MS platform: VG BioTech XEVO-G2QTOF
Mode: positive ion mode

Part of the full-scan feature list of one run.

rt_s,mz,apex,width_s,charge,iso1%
722,728.580,3.2e2,8,-,-
722,552.479,2.5e2,6,-,-
722,251.183,2.2e2,12,-,-
722,142.096,2.0e2,8,-,-
722,149.024,1.7e2,20,-,-
722,516.356,1.6e2,8,-,-
722,136.022,1.6e2,28,-,-
722,186.978,1.5e2,13,-,-
722,969.650,5.1e2,12,-,-
722,706.504,4.9e2,5,1,30
722,349.179,4.5e2,6,-,-
722,661.488,3.7e2,9,-,-
722,231.099,2.5e2,16,-,-
722,640.540,2.3e2,5,-,-
722,817.648,1.8e2,4,-,-
722,482.796,1.6e2,9,-,-
722,839.579,1.4e2,7,-,-
724,89.506,5.7e2,27,-,-
724,529.385,3.5e2,10,-,-
724,365.169,2.6e2,13,-,-
724,485.367,2.5e2,6,-,-
724,207.159,2.4e2,7,-,-
724,383.179,2.2e2,13,-,-
724,505.301,1.6e2,9,-,-
725,236.145,3.9e2,6,-,-
725,706.486,3.6e2,10,-,-
725,367.188,3.0e2,12,-,-
725,441.337,2.4e2,8,-,-
725,363.142,1.4e2,5,-,-
726,485.358,2.9e2,7,-,-
726,607.288,2.4e2,7,-,-
726,354.407,5.4e2,23,-,-
726,110.521,5.0e2,3,-,-
726,607.280,2.4e2,17,-,-
726,181.990,2.3e2,2,-,-
726,347.181,2.1e2,18,-,-
726,545.374,1.5e2,5,-,-
727,525.239,3.2e2,10,-,-
727,200.995,2.5e2,12,-,-
727,926.623,1.9e2,2,-,-
728,289.136,5.9e2,8,-,-
728,254.155,4.7e2,4,-,-
728,138.995,3.4e2,8,-,-
728,427.369,2.5e2,10,-,-
728,226.180,1.8e2,3,-,-
728,185.114,1.3e2,3,-,-
729,158.119,2.9e2,13,-,-
729,235.185,1.7e2,7,-,-
730,427.387,2.8e2,7,-,-
730,422.304,1.3e2,7,-,-
732,234.963,4.1e2,15,-,-
732,565.144,3.0e2,14,-,-
732,170.099,2.2e2,8,-,-
732,607.307,1.8e2,7,-,-
732,125.083,1.4e2,12,-,-
732,180.990,4.4e2,42,-,-
732,817.510,4.1e2,4,-,-
732,615.493,1.9e2,3,-,-
732,369.194,1.8e2,6,-,-
732,98.512,1.3e2,16,-,-
733,816.519,5.9e2,10,-,-
733,202.179,2.0e2,6,-,-
733,102.074,1.8e2,7,-,-
733,154.991,1.3e2,5,-,-
734,153.136,3.5e2,10,-,-
734,181.986,2.0e2,7,-,-
734,231.099,2.0e2,3,-,-
734,191.960,1.9e2,11,-,-
735,789.489,4.0e2,7,-,-
735,794.570,3.8e2,6,-,-
735,335.202,3.5e2,9,-,-
735,381.164,2.9e2,7,-,-
735,379.152,1.8e2,5,-,-
735,363.144,1.7e2,4,-,-
735,353.212,1.5e2,7,-,-
735,284.330,2.0e2,6,-,-
735,526.227,1.5e2,9,-,-
736,183.987,5.2e2,28,-,-
736,351.192,3.5e2,6,-,-
736,507.206,1.6e2,12,1,38
736,111.092,1.5e2,13,-,-
737,607.292,3.7e2,5,-,-
737,234.959,2.7e2,6,-,-
737,790.509,1.4e2,5,-,-
738,110.518,2.7e2,7,-,-
738,566.152,1.4e2,13,-,-
740,184.985,3.5e2,12,-,-
740,349.182,3.2e2,6,-,-
740,235.179,2.6e2,9,-,-
740,233.076,2.5e2,14,-,-
740,363.156,2.1e2,8,-,-
740,525.228,4.7e2,17,1,27
740,509.229,1.6e2,5,-,-
740,273.172,1.4e2,7,-,-
741,171.149,4.5e2,23,-,-
741,353.205,2.4e2,5,-,-
741,170.095,2.2e2,22,-,-
741,429.367,1.4e2,6,-,-
742,149.022,1.8e2,11,-,-
742,191.963,1.5e2,15,-,-
742,334.049,1.8e2,6,-,-
742,181.990,1.4e2,10,-,-
742,235.174,1.3e2,6,-,-
743,170.985,2.1e2,20,-,-
743,184.133,1.4e2,8,-,-
744,242.286,2.0e2,7,-,-
744,399.200,2.0e2,6,-,-
744,853.562,1.5e2,10,-,-
744,100.075,1.4e2,26,-,-
745,284.332,2.0e2,6,-,-
745,353.209,2.7e2,10,-,-
745,275.128,2.0e2,19,-,-
747,354.412,4.7e2,28,-,-
747,335.198,4.6e2,21,-,-
747,207.158,3.8e2,13,-,-
747,277.989,2.0e2,9,-,-
747,287.886,1.9e2,8,-,-
747,429.243,1.8e2,6,-,-
747,116.106,1.6e2,7,-,-
747,103.130,1.6e2,14,-,-
747,273.166,1.3e2,4,-,-
748,236.142,2.6e2,22,-,-
748,186.981,2.2e2,7,-,-
748,142.099,2.0e2,8,-,-
748,189.960,1.6e2,16,-,-
748,282.908,1.3e2,6,-,-
749,225.167,2.8e2,8,-,-
749,98.511,1.4e2,9,-,-
749,202.181,1.3e2,7,-,-
750,233.081,2.6e2,10,-,-
750,109.023,2.1e2,7,-,-
750,537.167,2.0e2,9,-,-
750,561.086,1.8e2,3,-,-
750,331.154,1.8e2,6,-,-
750,273.110,1.7e2,9,-,-
750,200.166,1.5e2,20,-,-
751,349.177,4.5e2,15,1,19
751,338.342,1.7e2,9,-,-
751,336.206,1.7e2,8,-,-
751,326.376,1.6e2,6,-,-
751,355.417,1.3e2,11,-,-
752,525.227,4.9e2,9,-,-
752,236.961,4.5e2,22,-,-
752,565.147,2.3e2,9,-,-
752,354.408,4.7e2,10,-,-
752,365.176,2.8e2,7,-,-
753,234.963,5.1e2,23,-,-
753,367.186,3.1e2,7,-,-
753,181.987,1.7e2,8,-,-
753,122.925,1.4e2,8,-,-
753,103.956,1.3e2,9,-,-
754,365.171,3.0e2,13,-,-
754,182.187,2.7e2,7,-,-
754,242.284,2.1e2,7,-,-
754,391.283,1.9e2,8,-,-
756,235.179,2.1e2,7,-,-
756,391.288,1.7e2,10,-,-
756,290.149,1.3e2,10,-,-
757,236.965,3.9e2,17,-,-
757,367.192,3.1e2,13,-,-
757,89.508,2.8e2,8,-,-
757,183.983,2.7e2,13,-,-
757,236.145,2.5e2,15,-,-
757,429.377,2.2e2,9,-,-
757,111.090,1.4e2,11,-,-
757,180.988,2.7e2,17,-,-
757,525.237,2.2e2,4,-,-
757,279.097,1.8e2,7,-,-
757,519.296,1.8e2,14,-,-
757,235.136,1.5e2,8,-,-
757,413.175,1.5e2,7,-,-
757,142.957,1.4e2,5,-,-
758,254.157,5.0e2,11,-,-
758,225.169,4.4e2,15,-,-
758,202.178,2.5e2,10,-,-
758,184.134,2.1e2,4,-,-
758,429.245,1.8e2,4,-,-
758,187.124,1.5e2,15,-,-
758,200.161,1.5e2,4,-,-
758,275.136,1.3e2,5,-,-
759,112.086,5.7e2,12,-,-
759,351.191,4.8e2,11,-,-
759,225.164,4.8e2,5,-,-
759,184.132,2.6e2,10,-,-
759,240.159,2.5e2,19,-,-
759,86.081,2.4e2,11,-,-
759,247.114,1.6e2,12,-,-
760,254.148,2.3e2,13,-,-
760,526.229,1.5e2,16,-,-
760,129.064,1.4e2,13,-,-
760,149.025,1.4e2,11,-,-
760,335.201,3.7e2,11,-,-
760,331.152,1.6e2,7,-,-
761,349.175,3.9e2,9,-,-
761,109.020,1.4e2,15,-,-
761,105.111,1.3e2,6,-,-
763,363.157,2.4e2,9,-,-
763,231.099,2.3e2,9,-,-
763,421.247,1.5e2,6,-,-
763,148.934,1.3e2,10,-,-
764,124.087,5.8e2,7,-,-
764,367.186,1.8e2,5,-,-
764,273.168,1.3e2,7,-,-
765,525.220,3.7e2,10,-,-
765,170.096,1.3e2,5,-,-
766,158.117,5.5e2,9,-,-
766,102.090,1.6e2,23,-,-
766,226.014,1.9e2,8,-,-
767,109.522,5.8e2,6,-,-
767,153.958,4.5e2,8,-,-
767,313.905,4.4e2,3,-,-
767,449.110,3.4e2,7,-,-
767,132.036,1.9e2,6,-,-
768,114.016,5.5e2,6,-,-
768,154.966,5.5e2,7,-,-
768,181.988,4.9e2,5,-,-
768,102.033,4.9e2,4,-,-
768,91.007,4.6e2,5,-,-
768,99.968,3.8e2,4,-,-
768,92.005,3.8e2,4,-,-
768,167.012,3.5e2,4,-,-
768,224.995,3.4e2,5,-,-
768,99.511,2.9e2,5,-,-
769,131.533,5.7e2,8,-,-
769,200.974,1.3e2,6,-,-
771,151.982,1.6e2,6,-,-
772,125.960,2.1e2,6,-,-
772,188.961,2.0e2,4,-,-
772,124.958,1.9e2,5,-,-
772,168.998,1.4e2,2,-,-
772,158.983,2.3e2,3,-,-
772,113.965,2.1e2,4,-,-
772,166.954,2.0e2,3,-,-
772,108.960,1.8e2,4,-,-
772,241.888,1.4e2,11,-,-
773,125.964,3.1e2,6,-,-
773,140.952,2.8e2,15,-,-
773,242.982,1.6e2,3,-,-
773,167.981,1.6e2,5,-,-
774,172.957,6.1e2,1,-,-
774,176.955,5.0e2,1,-,-
774,193.003,2.1e2,2,-,-
774,257.922,2.0e2,3,-,-
774,170.962,1.6e2,2,-,-
774,186.986,1.8e2,1,-,-
774,193.009,1.4e2,2,-,-
774,143.040,3.4e2,7,-,-
774,258.910,2.8e2,2,-,-
774,146.977,1.7e2,2,-,-
775,284.910,5.8e2,2,-,-
775,178.988,3.2e2,1,-,-
775,249.913,2.9e2,2,-,-
775,356.837,2.8e2,2,-,-
775,229.932,2.2e2,2,-,-
775,161.981,1.6e2,3,-,-
775,160.983,4.1e2,3,-,-
775,190.958,2.1e2,2,-,-
775,243.891,1.8e2,2,-,-
775,286.904,1.7e2,1,-,-
775,254.892,1.7e2,2,-,-
775,165.980,5.6e2,9,-,-
775,249.908,3.0e2,3,-,-
775,353.832,2.9e2,3,-,-
775,356.844,2.1e2,2,-,-
775,224.984,2.0e2,3,-,-
775,253.907,1.9e2,3,-,-
775,237.912,1.3e2,2,-,-
775,354.850,1.3e2,3,-,-
776,284.914,5.2e2,3,-,-
776,182.984,4.6e2,2,-,-
776,258.917,3.0e2,4,-,-
776,108.023,1.3e2,1,-,-
776,182.961,6.0e2,13,-,-
776,139.991,5.4e2,3,-,-
776,146.980,2.1e2,8,-,-
776,124.954,1.4e2,2,-,-
776,131.533,1.5e2,3,-,-
776,102.013,3.1e2,5,-,-
776,91.501,1.9e2,8,-,-
777,166.990,2.7e2,2,-,-
777,149.932,2.2e2,2,-,-
777,111.985,2.0e2,2,-,-
777,153.010,1.6e2,11,-,-
777,171.145,1.3e2,4,-,-
777,130.008,5.5e2,13,-,-
777,186.952,2.6e2,3,-,-
778,186.980,4.3e2,7,-,-
778,144.981,4.2e2,9,-,-
778,153.957,1.7e2,4,-,-
778,144.984,4.6e2,8,-,-
778,110.521,3.2e2,10,-,-
778,112.522,1.9e2,5,-,-
778,188.956,1.8e2,5,-,-
778,137.985,1.5e2,9,-,-
778,181.985,1.3e2,5,-,-
780,110.520,6.0e2,6,-,-
780,282.913,5.5e2,4,-,-
780,140.997,2.0e2,24,-,-
780,109.520,1.5e2,6,-,-
780,88.509,1.4e2,5,-,-
781,98.511,4.2e2,17,-,-
781,137.989,1.9e2,7,-,-
781,239.891,1.8e2,6,-,-
781,155.990,2.1e2,3,-,-
781,126.956,1.6e2,5,-,-
781,183.965,1.4e2,8,-,-
781,90.005,1.3e2,7,-,-
782,143.042,2.6e2,7,-,-
782,200.993,1.8e2,9,-,-
782,170.967,1.7e2,8,-,-
783,169.965,5.5e2,11,-,-
783,109.022,3.0e2,9,-,-
784,143.961,2.1e2,9,-,-
784,111.987,1.6e2,3,-,-
785,142.959,3.0e2,8,-,-
785,90.509,2.7e2,12,-,-
785,114.967,2.3e2,16,-,-
785,181.977,2.1e2,12,-,-
786,183.990,2.9e2,11,-,-
786,111.983,2.6e2,10,-,-
786,180.991,2.3e2,17,-,-
788,154.966,5.8e2,7,-,-
788,178.990,2.4e2,8,-,-
788,96.963,2.3e2,11,-,-
789,180.986,2.8e2,6,-,-
789,138.480,2.1e2,9,-,-
789,172.959,1.7e2,15,-,-
790,142.963,4.5e2,13,-,-
790,199.987,4.3e2,15,-,-
790,147.969,1.6e2,10,-,-
790,143.965,1.4e2,14,-,-
790,183.959,1.3e2,6,-,-
791,131.970,1.8e2,15,-,-
791,282.908,1.7e2,6,-,-
791,156.966,3.8e2,12,-,-
791,186.985,3.1e2,11,-,-
792,149.987,1.4e2,8,-,-
792,158.006,3.0e2,12,-,-
792,130.005,2.6e2,2,-,-
792,111.518,1.6e2,5,-,-
793,145.953,1.9e2,12,-,-
793,234.948,1.7e2,6,-,-
793,139.991,1.5e2,5,-,-
794,172.977,1.5e2,18,-,-
794,183.987,2.8e2,10,-,-
794,128.969,2.3e2,9,-,-
794,117.934,1.6e2,5,-,-
794,112.954,1.3e2,11,-,-
796,139.963,4.1e2,13,-,-
797,258.882,2.5e2,7,1,27
797,186.979,2.2e2,8,-,-
797,96.961,4.0e2,14,-,-
797,275.887,1.6e2,11,-,-
798,145.926,3.5e2,5,-,-
798,145.957,1.7e2,6,-,-
798,114.971,2.1e2,4,-,-
798,181.979,1.7e2,3,-,-
799,187.957,1.8e2,5,-,-
799,145.931,1.5e2,4,-,-
800,126.974,1.3e2,5,-,-
800,107.947,1.6e2,5,-,-
800,242.888,1.4e2,10,-,-
800,178.988,1.4e2,6,-,-
800,200.997,1.3e2,14,-,-
801,184.959,2.0e2,11,-,-
801,275.893,1.8e2,7,-,-
801,276.897,1.5e2,5,-,-
802,169.968,3.4e2,8,-,-
802,236.937,1.5e2,5,-,-
804,186.979,2.5e2,7,-,-
804,193.925,1.5e2,7,-,-
805,136.951,2.2e2,5,-,-
805,303.885,2.0e2,7,-,-
805,139.989,1.6e2,5,-,-
805,180.985,1.4e2,11,-,-
805,169.976,3.5e2,2,-,-
805,140.995,2.2e2,3,-,-
806,131.972,2.4e2,3,-,-
806,187.955,1.7e2,4,-,-
806,114.971,1.6e2,10,-,-
806,183.988,1.9e2,8,-,-
807,241.885,2.1e2,9,-,-
807,128.969,2.0e2,5,-,-
807,148.976,1.3e2,5,-,-
808,258.888,2.0e2,6,-,-
808,169.965,1.9e2,5,-,-
808,202.943,2.7e2,4,-,-
808,146.937,2.6e2,9,-,-
809,156.961,2.0e2,5,-,-
809,172.974,1.6e2,4,-,-
809,202.948,1.9e2,4,-,-
810,117.934,3.6e2,16,-,-
810,169.977,2.1e2,6,-,-
810,161.969,1.6e2,4,-,-
810,112.957,1.5e2,6,-,-
810,126.973,1.4e2,3,-,-
810,182.959,2.1e2,4,-,-
811,154.970,1.9e2,4,-,-
812,258.887,2.5e2,4,-,-
812,187.961,2.1e2,5,-,-
